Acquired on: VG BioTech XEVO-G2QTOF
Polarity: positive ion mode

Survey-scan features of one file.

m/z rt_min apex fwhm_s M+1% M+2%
109.101 4.47 1.6e2 17 - -
565.221 4.47 1.5e2 6 - -
481.232 4.47 1.5e2 3 - -
665.314 4.48 3.3e2 2 - -
147.117 4.48 2.8e2 7 - -
682.252 4.48 2.6e2 4 - -
355.105 4.48 1.6e2 5 - -
221.192 4.48 1.5e2 4 - -
499.248 4.48 1.3e2 2 - -
593.306 4.48 8.5e2 6 - -
219.173 4.48 6.4e2 11 23 -
344.146 4.48 4.9e2 8 - -
459.289 4.48 4.6e2 3 - -
345.147 4.48 2.7e2 7 - -
195.063 4.48 2.5e2 4 - -
609.311 4.48 2.2e2 5 - -
439.275 4.48 2.0e2 7 - -
531.206 4.48 1.8e2 8 - -
460.184 4.48 1.7e2 3 - -
194.081 4.49 4.9e2 2 - -
459.309 4.49 4.2e2 4 - -
133.100 4.49 3.6e2 5 - -
594.299 4.49 3.5e2 2 - -
339.103 4.49 3.4e2 4 - -
163.041 4.49 2.7e2 2 - -
161.133 4.49 2.4e2 19 - -
149.043 4.49 2.4e2 3 - -
182.984 4.49 2.2e2 14 - -
130.969 4.49 2.2e2 5 - -
503.266 4.49 2.1e2 6 - -
592.220 4.49 1.9e2 2 - -
567.244 4.49 1.9e2 5 - -
176.150 4.49 1.8e2 3 - -
1376.523 4.49 1.8e2 4 - -
251.203 4.49 1.4e2 7 - -
175.148 4.49 8.1e2 5 - -
381.144 4.49 3.0e2 5 - -
195.137 4.49 2.0e2 4 - -
265.154 4.49 1.6e2 3 - -
595.301 4.50 4.4e2 7 - -
